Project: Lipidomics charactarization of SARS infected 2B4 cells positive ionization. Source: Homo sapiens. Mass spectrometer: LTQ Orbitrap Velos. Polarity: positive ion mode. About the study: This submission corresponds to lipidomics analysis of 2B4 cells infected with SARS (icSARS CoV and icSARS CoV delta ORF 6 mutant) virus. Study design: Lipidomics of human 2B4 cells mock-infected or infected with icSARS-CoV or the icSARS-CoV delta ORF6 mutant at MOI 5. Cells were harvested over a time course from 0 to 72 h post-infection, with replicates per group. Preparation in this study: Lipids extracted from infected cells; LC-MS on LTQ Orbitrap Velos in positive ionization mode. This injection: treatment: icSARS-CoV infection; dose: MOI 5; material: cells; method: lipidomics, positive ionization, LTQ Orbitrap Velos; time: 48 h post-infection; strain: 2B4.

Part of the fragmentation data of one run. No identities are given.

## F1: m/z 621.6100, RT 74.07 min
141.0840 (356)
211.1968 (368)
253.2962 (279)
291.2488 (281)
337.6731 (413)
347.3800 (946)
365.3119 (1000)
565.3565 (500)
603.7474 (965)
604.6960 (558)

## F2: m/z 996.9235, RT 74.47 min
611.5406 (41)
649.6531 (383)
695.7746 (104)
713.7084 (51)
723.7589 (128)
911.7291 (44)
961.8530 (54)
979.8978 (1000)

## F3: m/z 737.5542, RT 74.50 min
183.9787 (261)
263.2945 (1000)
313.3646 (224)
369.3451 (478)
475.2563 (608)
520.3580 (193)
601.6270 (287)
663.5631 (553)
664.5068 (238)
719.9747 (486)

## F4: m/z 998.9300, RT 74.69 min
609.7866 (148)
649.6499 (134)
675.7621 (186)
713.6871 (139)
740.9732 (175)
743.7122 (176)
836.8567 (186)
913.8752 (159)
980.7875 (324)
981.9322 (1000)

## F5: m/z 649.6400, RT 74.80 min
297.3180 (87)
364.3890 (81)
373.3674 (332)
374.3960 (562)
375.4541 (260)
391.3899 (500)
392.4170 (1000)
393.4512 (519)
631.6641 (219)
649.6421 (340)

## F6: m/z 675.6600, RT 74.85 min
184.0850 (206)
253.2790 (134)
323.3084 (142)
373.3315 (579)
375.3310 (315)
391.4139 (1000)
393.4408 (328)
401.4666 (147)
419.4551 (334)
657.6378 (255)

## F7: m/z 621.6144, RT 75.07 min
155.1330 (679)
169.1181 (638)
183.1793 (574)
211.1917 (720)
239.2017 (774)
297.3070 (679)
309.2575 (745)
337.3962 (783)
347.3913 (1000)
603.5354 (672)

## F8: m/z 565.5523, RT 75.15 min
155.1745 (188)
169.1882 (267)
183.1910 (202)
197.1399 (194)
253.2674 (552)
281.3146 (257)
291.3463 (309)
297.3274 (290)
309.2791 (1000)
547.5407 (192)

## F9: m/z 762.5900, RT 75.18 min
184.0226 (1000)
184.9997 (194)
186.0069 (93)
378.3294 (58)
577.6061 (158)
621.6113 (47)

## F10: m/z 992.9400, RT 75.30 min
605.5982 (248)
606.5807 (781)
607.5827 (728)
690.6826 (779)
691.7139 (1000)
692.6940 (521)
693.7093 (577)
718.7972 (220)
719.7521 (292)
975.9243 (259)

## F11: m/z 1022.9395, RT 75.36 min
653.7269 (106)
677.7379 (1000)
690.6786 (129)
693.7143 (191)
710.2081 (128)
737.9129 (161)
738.7507 (292)
740.7849 (112)
741.8026 (160)
1005.9673 (922)

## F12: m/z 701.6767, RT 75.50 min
184.0418 (127)
191.1594 (80)
233.1891 (81)
289.3202 (97)
373.4291 (379)
391.3566 (706)
401.4122 (582)
419.4338 (1000)
683.6619 (118)
684.6760 (92)

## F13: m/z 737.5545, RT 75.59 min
184.0143 (386)
263.2030 (1000)
425.4862 (264)
475.3206 (374)
591.6613 (269)
601.6579 (285)
613.5370 (392)
663.5029 (737)
703.4297 (283)
719.5494 (506)

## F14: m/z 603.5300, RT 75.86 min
247.2372 (159)
263.2005 (80)
265.2219 (637)
266.2125 (62)
319.2431 (89)
321.3366 (163)
339.3657 (72)
341.3026 (182)
529.5042 (156)
603.5371 (1000)

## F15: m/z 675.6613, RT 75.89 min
169.1103 (108)
239.2537 (123)
323.3521 (150)
337.3276 (180)
373.3450 (448)
375.3717 (201)
391.3516 (1000)
393.3604 (311)
401.3721 (279)
419.4578 (351)

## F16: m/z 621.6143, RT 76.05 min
141.0805 (357)
155.0703 (326)
169.2033 (393)
211.1937 (389)
225.2340 (423)
239.2598 (524)
297.2145 (688)
309.3269 (433)
347.3401 (967)
365.3735 (1000)

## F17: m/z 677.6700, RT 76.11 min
374.3983 (614)
375.4353 (579)
392.4796 (924)
393.4727 (1000)
420.4630 (315)
617.4963 (545)
621.4949 (774)
659.7156 (489)
660.4891 (896)
661.5990 (562)

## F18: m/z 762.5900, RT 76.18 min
184.0058 (1000)
185.0274 (193)
185.9914 (107)
378.3740 (58)
577.6185 (126)

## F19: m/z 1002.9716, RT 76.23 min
576.6345 (119)
605.6309 (175)
606.9071 (105)
619.7541 (234)
647.6994 (105)
675.8200 (142)
729.7626 (120)
789.6071 (120)
985.9955 (351)
1002.9650 (1000)

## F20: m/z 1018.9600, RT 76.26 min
605.5836 (861)
633.6155 (367)
661.6671 (88)
663.6808 (87)
689.6647 (227)
691.6715 (165)
717.7037 (1000)
719.7137 (718)
745.7369 (158)
1001.9850 (104)

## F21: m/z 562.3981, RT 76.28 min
191.1456 (96)
263.3068 (319)
308.0985 (173)
312.1794 (134)
464.4333 (96)
506.3996 (91)
519.3750 (155)
544.5968 (1000)
545.3904 (222)
554.0818 (190)

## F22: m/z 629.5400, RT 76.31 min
267.2499 (67)
271.1669 (85)
289.2401 (68)
341.2852 (1000)
342.3000 (399)
343.3545 (182)
345.2673 (189)
612.5368 (70)

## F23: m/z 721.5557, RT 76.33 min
183.9982 (1000)
185.0163 (115)
595.4309 (281)
597.4957 (84)
606.5078 (203)
615.5319 (46)
661.4979 (181)
703.6774 (99)
704.5392 (319)

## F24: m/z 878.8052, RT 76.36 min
551.6086 (91)
577.5621 (1000)
578.5380 (127)
579.5675 (891)
604.6629 (47)
605.5840 (901)
861.8459 (100)

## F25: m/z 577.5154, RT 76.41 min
149.1245 (30)
239.1961 (219)
247.2127 (88)
265.2046 (385)
313.3389 (43)
321.3072 (126)
503.5233 (87)
559.5454 (36)
568.9431 (51)
577.5218 (1000)

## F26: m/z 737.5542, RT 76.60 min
184.0613 (158)
263.2203 (1000)
295.2329 (95)
401.3229 (103)
475.4770 (354)
591.6161 (94)
601.5466 (233)
613.5931 (286)
663.5916 (517)
719.6672 (385)

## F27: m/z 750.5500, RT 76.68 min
184.1964 (67)
359.2640 (76)
361.2956 (149)
364.2215 (1000)
387.2648 (340)
390.2604 (606)
392.2670 (303)
609.5700 (194)
626.5450 (81)
732.5858 (310)

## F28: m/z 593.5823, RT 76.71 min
169.2051 (273)
183.1614 (224)
281.3146 (416)
309.3132 (657)
337.3748 (633)
459.0915 (275)
575.5328 (282)
576.6372 (508)
584.9398 (1000)
585.6466 (231)

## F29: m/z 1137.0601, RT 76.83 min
834.8804 (224)
835.9274 (344)
861.8845 (100)
862.8696 (589)
863.8961 (1000)

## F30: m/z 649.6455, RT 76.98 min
183.1861 (459)
197.0997 (493)
211.0869 (551)
225.2020 (561)
239.2750 (1000)
297.2767 (537)
337.3410 (548)
393.3711 (993)
631.6018 (797)
632.6880 (568)

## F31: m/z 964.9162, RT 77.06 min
579.5612 (817)
663.6618 (1000)
691.6908 (454)

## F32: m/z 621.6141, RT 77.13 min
141.1366 (573)
155.1911 (612)
169.1494 (580)
183.2379 (751)
197.2356 (1000)
281.3219 (842)
309.3081 (954)
353.3882 (556)
603.5509 (913)
604.4973 (612)

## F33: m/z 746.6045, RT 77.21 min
184.0071 (1000)
605.5945 (785)
703.5578 (139)
746.6052 (44)

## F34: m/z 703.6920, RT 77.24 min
184.0000 (1000)
340.2790 (47)
364.2377 (117)
365.3004 (206)
373.4066 (67)
391.3564 (138)
401.4915 (54)
419.4902 (110)
685.6896 (200)

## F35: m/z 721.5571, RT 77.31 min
184.0720 (1000)
185.0984 (121)
469.5128 (88)
580.6522 (90)
595.4118 (379)
597.6281 (69)
606.4534 (270)
661.4844 (225)
703.6738 (68)
704.5044 (254)

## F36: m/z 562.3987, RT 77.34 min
174.0852 (249)
237.1662 (546)
279.2479 (409)
280.1848 (301)
289.1628 (401)
345.2901 (250)
506.2031 (290)
534.7294 (312)
544.4988 (1000)
545.4310 (652)

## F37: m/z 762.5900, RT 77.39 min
184.0023 (1000)
185.0424 (257)
186.0089 (83)
378.2956 (45)
577.5233 (166)

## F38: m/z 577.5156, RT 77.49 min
135.0261 (42)
149.0796 (36)
237.2039 (32)
239.2105 (213)
247.1790 (91)
265.2228 (454)
321.3088 (122)
503.4792 (81)
568.8973 (40)
577.5096 (1000)

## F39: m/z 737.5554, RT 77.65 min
263.2320 (1000)
527.6097 (160)
583.7424 (179)
591.5833 (400)
601.7964 (166)
613.5712 (224)
663.4836 (638)
677.4311 (222)
719.5556 (258)
720.3937 (493)

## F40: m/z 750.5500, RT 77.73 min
359.2848 (116)
361.3350 (195)
364.2167 (1000)
365.1601 (70)
387.2849 (455)
390.2419 (712)
392.3077 (305)
609.6149 (136)
707.7244 (83)
732.5740 (406)

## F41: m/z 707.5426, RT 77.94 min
184.0276 (1000)
185.0422 (167)
583.5999 (70)
606.4053 (57)
689.7064 (52)
690.7104 (46)

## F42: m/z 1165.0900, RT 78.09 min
861.9046 (121)
862.8559 (587)
863.8428 (884)
889.9476 (82)
890.9379 (485)
891.8718 (1000)

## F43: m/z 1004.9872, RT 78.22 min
500.6090 (241)
537.3377 (247)
597.6156 (246)
868.9380 (262)
869.7490 (397)
915.3559 (295)
919.6738 (313)
969.8204 (1000)
971.2622 (227)
987.4667 (679)

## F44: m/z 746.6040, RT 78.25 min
184.0042 (1000)
605.5908 (962)
703.5627 (152)

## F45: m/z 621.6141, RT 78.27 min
155.1819 (310)
183.1550 (251)
197.2401 (243)
211.2324 (427)
239.2577 (906)
309.3404 (357)
356.4291 (233)
365.3430 (883)
565.2479 (250)
603.5995 (1000)

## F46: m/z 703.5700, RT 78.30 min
184.0212 (1000)
340.3430 (72)
364.2503 (182)
365.2878 (188)
685.6469 (276)

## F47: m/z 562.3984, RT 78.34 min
279.2742 (225)
311.3228 (121)
427.2483 (167)
484.3686 (121)
502.5012 (122)
504.5522 (201)
527.5401 (165)
544.6294 (1000)
545.4705 (261)
551.8091 (150)

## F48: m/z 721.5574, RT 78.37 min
183.9815 (1000)
184.9256 (132)
580.6522 (104)
595.3975 (545)
596.5187 (79)
597.5472 (146)
606.4244 (483)
661.6025 (315)
703.5366 (82)
704.4197 (320)

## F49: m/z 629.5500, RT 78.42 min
175.1870 (41)
267.2769 (46)
271.2009 (118)
289.2560 (69)
341.2960 (1000)
342.3009 (397)
343.2988 (231)
345.2546 (191)
611.6006 (42)
612.4185 (61)

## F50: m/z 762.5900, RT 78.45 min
184.0300 (1000)
184.9986 (228)
186.0417 (100)
378.2462 (60)
577.5216 (117)
621.6027 (46)
744.8179 (47)

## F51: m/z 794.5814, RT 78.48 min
184.0511 (696)
459.3351 (136)
495.5634 (148)
521.4797 (336)
523.5989 (786)
549.5206 (151)
614.7005 (116)
653.5867 (1000)
735.6863 (821)
776.6732 (111)

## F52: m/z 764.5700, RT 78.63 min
184.1078 (322)
186.0930 (117)
378.3042 (180)
387.3577 (177)
507.4385 (105)
623.5450 (1000)
705.6528 (145)
721.5562 (146)
729.4772 (87)
746.8752 (174)

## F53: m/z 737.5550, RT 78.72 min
184.0251 (144)
263.2874 (1000)
475.3568 (212)
591.6209 (115)
601.5901 (137)
607.5757 (87)
613.6609 (153)
663.6453 (324)
679.6302 (79)
719.7740 (95)

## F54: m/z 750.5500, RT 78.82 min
359.3141 (81)
361.2230 (196)
364.2497 (1000)
387.2475 (486)
390.2466 (632)
392.3246 (270)
609.6390 (214)
626.6896 (87)
707.4127 (78)
732.5234 (310)

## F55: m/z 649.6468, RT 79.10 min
183.1403 (268)
211.1838 (200)
253.2487 (259)
297.3086 (274)
337.3381 (437)
339.3008 (227)
589.7557 (237)
593.3785 (223)
631.6253 (1000)
632.6472 (693)

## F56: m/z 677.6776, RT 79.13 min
169.2187 (428)
281.2834 (619)
325.3282 (523)
337.2708 (716)
375.3968 (737)
393.3615 (850)
617.4578 (796)
621.4672 (954)
659.7932 (488)
660.5486 (1000)

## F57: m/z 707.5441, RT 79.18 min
184.0111 (1000)
185.0440 (249)
561.6837 (63)
581.4697 (82)
592.3570 (79)
689.4395 (93)

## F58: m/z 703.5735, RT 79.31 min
184.0175 (1000)
340.3267 (43)
364.2447 (237)
365.2952 (161)
685.6563 (135)

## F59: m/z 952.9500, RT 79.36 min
479.5160 (116)
537.0416 (117)
605.6428 (257)
607.6382 (214)
641.6052 (114)
651.6708 (232)
653.7564 (120)
671.6014 (193)
934.8162 (166)
935.9041 (1000)

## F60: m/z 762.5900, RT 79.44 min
183.9846 (1000)
184.9914 (221)
186.0974 (105)
378.2388 (72)
577.5585 (197)
621.6865 (57)
719.5189 (63)
